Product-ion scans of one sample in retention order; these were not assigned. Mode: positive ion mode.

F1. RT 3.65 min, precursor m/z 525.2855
m/z	Relative
110.0726	6
120.0809	10
129.1041	8
176.1059	7
183.1481	6
186.0882	7
187.1433	7
201.1240	10
226.1193	7
237.1308	6
286.1482	7
390.2046	11
455.9795	7
525.2879	100

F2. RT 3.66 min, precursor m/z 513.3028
m/z	Relative
110.0701	54
129.1026	54
132.0799	36
133.0623	28
136.0754	42
155.0799	25
159.0578	43
159.0906	100
170.0578	23
175.1178	31
181.1070	28
186.1219	29
212.1394	25
411.2297	28

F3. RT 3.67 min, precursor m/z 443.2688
m/z	Relative
129.1023	100
140.0712	44
143.1182	59
147.1124	21
157.0952	26
171.1124	52
173.1287	38
184.1073	32
185.0930	28
212.1029	25
242.1868	20
262.1383	39
361.2053	27
382.2065	23

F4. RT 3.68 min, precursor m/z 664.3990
m/z	Relative
140.0691	18
143.1170	8
173.1283	9
194.0898	9
230.1110	12
262.1422	17
312.1556	13
361.2132	9
382.2079	8
383.2009	9
515.7691	8
540.0053	8
622.0267	100
664.4062	9

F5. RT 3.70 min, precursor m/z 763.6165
m/z	Relative
110.0710	100
169.0967	75
231.1226	51
275.1252	35
394.1345	37
412.1466	47
422.1301	66
425.2469	38
440.1405	55
548.9885	34
549.3238	29
638.8751	42
682.3939	34
763.6167	29

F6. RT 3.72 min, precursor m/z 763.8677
m/z	Relative
110.0708	100
129.1024	54
141.1016	49
169.0961	78
227.0671	33
231.1224	86
353.1110	32
412.1470	45
422.1292	63
425.2523	39
440.1382	34
551.1661	33
638.8762	30
682.8873	32

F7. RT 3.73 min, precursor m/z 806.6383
m/z	Relative
110.0710	100
129.1008	35
169.0955	32
171.1113	27
227.0663	31
231.1224	33
235.1137	32
335.0923	27
351.2018	38
353.1105	28
597.3301	27
614.3626	33
724.9223	64
725.4206	38

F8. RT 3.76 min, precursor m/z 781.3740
m/z	Relative
110.0694	30
143.1179	33
189.0885	34
201.0832	33
204.0857	32
217.0811	51
227.0637	100
244.0959	36
245.0800	40
286.1331	35
288.1158	32
316.1145	100
387.1470	37
774.9663	32

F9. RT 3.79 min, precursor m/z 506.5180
m/z	Relative
110.0702	100
120.0793	55
129.1013	84
130.1078	29
136.0726	32
161.0910	22
166.0561	23
175.1242	23
183.1118	26
200.1368	43
215.1360	26
226.1202	34
252.1250	24
357.2413	25

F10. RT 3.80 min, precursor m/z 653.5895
m/z	Relative
110.0714	62
129.1023	100
155.0811	30
185.1647	26
187.1439	28
189.0872	44
199.1107	26
213.0811	29
226.1539	25
242.1844	32
249.0949	28
338.1771	29
373.1659	25
572.2944	33

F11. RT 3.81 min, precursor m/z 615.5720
m/z	Relative
104.0537	24
120.0804	70
129.1016	100
167.0781	21
187.0705	27
195.0760	20
207.1142	30
226.1186	50
235.1187	22
240.1311	24
244.1306	36
258.1449	24
341.1763	21
569.2550	32

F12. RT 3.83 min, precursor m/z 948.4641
m/z	Relative
129.1015	14
217.0854	11
227.0663	29
240.1323	14
245.0761	48
258.1090	17
288.1195	21
301.1510	15
316.1133	100
317.1147	21
369.1392	16
387.1484	70
388.1557	16
502.1745	10

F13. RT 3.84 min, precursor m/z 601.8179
m/z	Relative
120.0659	29
129.1017	40
130.0500	25
132.0799	25
136.0739	34
141.1021	29
159.0935	46
169.0967	26
173.0904	42
186.1233	100
187.1099	26
191.1019	36
214.1175	52
578.2604	27

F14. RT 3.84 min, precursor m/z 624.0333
m/z	Relative
477.9879	5
540.0052	12
558.0156	4
622.0291	100

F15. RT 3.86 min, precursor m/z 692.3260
m/z	Relative
102.0558	30
110.0722	24
129.1014	100
182.0831	25
185.0947	21
217.0818	32
226.1192	23
243.0961	29
244.1263	25
245.0741	50
258.1478	27
296.1248	40
358.1264	45
692.3354	24

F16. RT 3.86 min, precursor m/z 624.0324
m/z	Relative
477.9886	6
540.0045	14
622.0292	100

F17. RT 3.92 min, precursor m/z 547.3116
m/z	Relative
110.0702	84
120.0793	49
127.0839	33
129.1012	100
136.0734	69
159.0908	59
175.1175	49
187.1408	31
199.1064	43
200.1399	40
201.1238	55
209.1032	70
211.1396	39
226.1168	55

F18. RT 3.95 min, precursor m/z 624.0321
m/z	Relative
477.9888	5
540.0055	12
558.0150	5
622.0288	100

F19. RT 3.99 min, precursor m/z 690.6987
m/z	Relative
129.1005	100
155.0787	51
159.0921	32
169.0939	34
183.1100	31
189.0855	34
217.0809	31
217.1367	50
245.1334	31
254.1485	61
315.1275	32
419.2633	33
528.2680	30
615.3788	47

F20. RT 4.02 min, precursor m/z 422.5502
m/z	Relative
104.0526	33
110.0727	21
120.0793	19
129.1017	100
136.0753	80
146.0622	32
150.0569	24
159.0761	29
168.0826	23
187.0737	22
245.0737	18
257.1985	26
260.1070	21
295.1936	28

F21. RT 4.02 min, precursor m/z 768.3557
m/z	Relative
129.1020	100
136.0744	34
155.0874	22
169.1350	32
173.0880	26
174.0584	25
185.0939	37
187.0715	30
201.0849	52
202.0801	58
226.1151	21
256.1295	26
315.1095	35
428.8723	24

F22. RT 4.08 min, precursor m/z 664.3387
m/z	Relative
110.0703	14
120.0798	10
129.1036	18
136.0736	16
157.0986	11
171.0753	9
173.1268	9
201.1230	13
213.0881	9
267.1122	10
301.1471	10
348.1884	12
622.0258	100
623.0316	12

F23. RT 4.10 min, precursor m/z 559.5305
m/z	Relative
110.0708	32
120.0796	37
129.1023	78
136.0739	27
159.0915	27
166.0630	28
173.1258	25
175.1173	25
235.0821	39
252.1082	100
260.1066	28
261.1515	40
365.1909	43
441.1747	27

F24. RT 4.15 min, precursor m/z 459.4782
m/z	Relative
110.0714	100
120.0800	39
129.1010	14
130.0859	17
135.0675	14
136.0758	96
147.1126	14
166.0616	18
174.0899	13
207.1231	20
235.1166	41
237.1229	50
257.1384	13
285.1345	12

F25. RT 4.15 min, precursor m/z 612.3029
m/z	Relative
110.0712	52
120.0798	35
129.1020	14
130.0856	13
136.0762	29
147.1107	31
155.0824	14
166.0602	22
235.1183	45
237.1224	100
238.1269	23
246.1784	17
265.1173	24
589.3289	13

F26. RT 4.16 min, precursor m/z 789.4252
m/z	Relative
102.0575	5
115.0835	5
129.1015	13
158.0923	5
175.1171	13
187.1080	5
197.1263	5
300.1639	6
302.1290	5
356.1651	16
357.1672	8
455.2272	9
473.2475	5
789.4279	100

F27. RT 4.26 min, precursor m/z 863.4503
m/z	Relative
132.0762	10
171.1126	17
173.1284	100
183.1490	18
201.1223	81
211.1429	26
212.1002	15
243.1078	21
272.1593	54
273.1631	11
325.1850	31
342.1765	14
373.2068	26
453.2469	19

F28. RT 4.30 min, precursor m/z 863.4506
m/z	Relative
129.1011	22
171.1122	29
173.0898	20
173.1275	78
174.1312	22
183.1487	40
186.0858	18
201.1216	100
228.1303	18
240.1345	21
258.1031	19
272.1617	31
325.1844	24
453.2537	20

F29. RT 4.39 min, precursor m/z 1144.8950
m/z	Relative
138.0584	21
217.0812	100
227.1002	71
243.1341	26
254.1465	36
330.1642	44
354.1574	22
431.2150	39
453.1978	30
459.2071	79
473.3094	26
685.2969	24
750.3908	23
1144.9054	23

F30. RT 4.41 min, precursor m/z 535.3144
m/z	Relative
120.0808	27
129.1020	100
171.1126	70
181.0939	31
183.1487	46
186.1225	60
201.1219	26
211.1427	42
260.1962	29
268.1263	38
317.2191	27
396.2617	26
430.3011	30
527.3546	62

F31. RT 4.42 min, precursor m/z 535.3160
m/z	Relative
129.1023	100
145.0602	26
181.0972	30
183.1494	50
186.1228	69
199.1065	31
211.1456	37
226.1545	26
268.1302	38
286.1402	29
317.2183	36
396.2564	42
510.3451	25
527.3584	41

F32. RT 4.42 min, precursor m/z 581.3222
m/z	Relative
120.0802	39
127.0879	41
129.1018	100
134.0465	37
136.0756	57
159.0891	38
169.1332	53
185.1657	39
201.1202	61
213.0876	39
235.1443	38
263.1359	39
343.1941	41
344.1821	46

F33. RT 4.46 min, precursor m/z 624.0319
m/z	Relative
477.9886	5
540.0055	12
558.0158	4
622.0302	100

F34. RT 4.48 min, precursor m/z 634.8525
m/z	Relative
110.0715	25
129.1012	36
147.0766	22
157.0977	27
169.0938	23
175.0733	27
183.1465	100
187.1412	21
199.1042	30
200.1454	42
211.1451	69
228.1347	32
407.2478	34
502.3288	32

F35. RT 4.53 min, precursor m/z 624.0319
m/z	Relative
477.9879	5
540.0054	14
558.0157	5
622.0292	100

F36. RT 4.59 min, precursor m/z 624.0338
m/z	Relative
477.9877	5
540.0050	12
558.0151	4
622.0287	100

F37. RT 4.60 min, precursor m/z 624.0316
m/z	Relative
477.9881	6
540.0049	13
558.0159	5
622.0287	100

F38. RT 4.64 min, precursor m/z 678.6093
m/z	Relative
104.0518	27
120.0814	51
129.1017	100
136.0793	39
155.0793	26
167.0839	24
173.1249	31
198.0857	28
201.1192	24
213.0876	41
215.0808	28
244.0892	45
270.1090	24
488.2388	25

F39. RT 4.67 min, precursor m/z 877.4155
m/z	Relative
102.0545	30
144.0647	43
171.0745	21
172.0598	100
173.0604	24
231.0950	24
241.0820	31
242.1122	20
286.1063	32
301.1022	59
356.1079	32
374.1188	31
545.1663	23
616.0131	21

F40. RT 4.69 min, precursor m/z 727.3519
m/z	Relative
104.0514	41
110.0699	49
129.1012	100
141.1013	31
155.0821	33
169.1280	35
199.1065	33
226.1182	28
244.1259	30
259.0902	29
261.1544	33
398.2514	54
536.2491	32
664.3056	31

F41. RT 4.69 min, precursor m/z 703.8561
m/z	Relative
110.0706	41
129.1016	100
130.0622	41
136.0757	49
155.0820	35
159.0911	44
169.1321	61
186.1662	45
197.1340	40
199.1806	32
213.1572	37
244.0918	41
328.1855	35
372.1745	36

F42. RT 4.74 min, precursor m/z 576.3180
m/z	Relative
101.0736	27
102.0562	24
110.0710	65
120.0793	93
129.1012	100
136.0733	29
147.1095	32
159.0899	35
173.1294	27
185.1630	79
217.1347	27
226.1183	30
229.1207	29
298.1412	26

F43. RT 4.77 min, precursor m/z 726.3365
m/z	Relative
120.0794	71
129.1010	100
173.1309	35
185.0877	30
218.0859	31
226.1541	30
227.1022	28
242.1510	41
244.1666	50
297.1593	31
301.1501	27
343.1978	26
373.1732	26
429.2105	27

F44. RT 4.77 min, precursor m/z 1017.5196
m/z	Relative
129.1030	28
141.1036	27
173.0894	31
191.0986	47
219.1401	29
264.1401	19
323.1667	23
341.1473	19
341.1795	20
359.1918	100
360.1929	25
701.3485	20
928.4940	25
1003.6105	20

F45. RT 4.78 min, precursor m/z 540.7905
m/z	Relative
120.0773	25
121.0837	27
129.1024	100
157.1003	27
159.0935	33
171.0623	34
185.0897	27
201.1213	23
213.0864	24
215.1273	24
268.1222	24
352.1686	24
389.2196	24
485.2531	25

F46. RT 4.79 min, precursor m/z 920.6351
m/z	Relative
102.0542	49
129.1025	21
144.0641	35
172.0600	100
241.0810	48
259.0914	28
301.1034	77
302.1039	17
356.1066	37
374.1197	54
430.1439	24
545.1710	25
693.3961	18
786.2770	18

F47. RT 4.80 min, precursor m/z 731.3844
m/z	Relative
120.0831	58
129.1012	100
130.0653	51
136.0767	30
155.0831	46
159.0871	33
173.0512	23
173.1307	28
187.1099	22
201.1143	23
219.1341	22
226.1548	51
295.1808	22
564.8039	24

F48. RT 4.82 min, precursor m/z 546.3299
m/z	Relative
104.0527	15
120.0818	11
129.1018	100
146.0642	36
147.1117	14
159.0877	13
185.0921	21
213.0831	15
229.1162	15
241.0797	10
242.1827	30
243.1673	14
260.1956	57
546.3294	26

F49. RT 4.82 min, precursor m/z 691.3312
m/z	Relative
110.0714	43
120.0800	43
129.1015	100
159.0901	60
183.1485	33
187.1099	50
212.1021	34
213.0837	38
215.1040	33
226.1521	32
261.1381	31
284.1275	35
330.1258	42
414.1370	33

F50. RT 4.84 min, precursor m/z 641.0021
m/z	Relative
110.0691	37
120.0822	22
129.1020	100
130.0539	24
130.0626	22
130.0668	36
136.0741	43
159.0889	25
169.1319	30
173.1287	21
185.0920	28
187.1056	25
217.1347	33
602.0176	30

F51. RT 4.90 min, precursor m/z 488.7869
m/z	Relative
104.0501	16
129.0989	89
136.0722	35
169.1293	100
183.1451	62
211.1379	54
217.1309	79
245.1248	22
256.1582	17
267.1093	30
292.1591	35
342.2311	40
373.2155	20
391.2222	23

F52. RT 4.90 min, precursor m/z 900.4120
m/z	Relative
102.0528	36
120.0786	35
129.0993	34
144.0621	38
172.0559	92
173.0863	37
185.0890	41
231.0903	34
241.0779	54
259.0856	74
301.0944	100
342.1234	31
430.1322	44
614.2145	35

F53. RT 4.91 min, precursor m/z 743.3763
m/z	Relative
110.0661	34
127.0448	42
129.0992	100
146.0594	32
157.0904	30
173.1224	31
183.1067	33
186.1203	41
201.1178	40
226.1483	32
227.0947	31
341.1767	31
412.2080	45
427.1664	38

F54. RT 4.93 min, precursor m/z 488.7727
m/z	Relative
129.0954	94
136.0699	23
169.1260	100
183.1399	90
211.1344	37
217.1250	80
222.0856	20
245.1178	31
292.1510	59
342.2187	27
343.2188	22
353.2001	23
373.2052	25
391.2085	32

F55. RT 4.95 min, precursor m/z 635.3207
m/z	Relative
120.0762	35
129.0976	51
143.1126	54
159.0739	48
166.0802	59
171.1063	100
187.0672	63
227.1324	29
255.1266	46
277.1109	74
284.1889	33
300.1451	78
341.2119	26
442.2564	31

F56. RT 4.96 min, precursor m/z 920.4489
m/z	Relative
110.0682	41
129.0990	42
136.0733	53
159.1115	29
169.0895	43
172.1042	29
185.1588	47
213.1543	100
226.1086	33
230.1028	39
257.1153	29
272.1234	41
298.1314	30
446.1760	31

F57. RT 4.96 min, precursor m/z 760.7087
m/z	Relative
120.0782	33
127.0838	20
129.0979	100
166.0880	17
171.1087	18
174.1276	19
199.0989	25
200.0941	23
217.1246	18
240.0922	20
242.1411	17
270.0981	18
278.1443	17
364.1579	18

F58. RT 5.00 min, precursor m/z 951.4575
m/z	Relative
110.0714	38
136.0748	100
143.1162	22
159.1135	43
169.0926	31
169.1322	21
187.1085	32
199.1064	19
202.1245	20
213.0855	21
268.1614	31
283.1397	22
397.2043	24
458.2241	22

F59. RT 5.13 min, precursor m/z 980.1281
m/z	Relative
169.0979	21
260.0866	26
283.1732	78
331.1267	26
346.1424	29
388.0947	25
402.1598	100
442.2781	22
497.2344	21
515.2399	45
539.3279	29
540.3307	21
702.3959	20
904.4448	25

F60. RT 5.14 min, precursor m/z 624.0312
m/z	Relative
477.9886	5
540.0055	11
622.0293	100

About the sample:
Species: Homo sapiens
MS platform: maXis
Run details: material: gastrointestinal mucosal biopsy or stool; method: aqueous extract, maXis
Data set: Human dataset
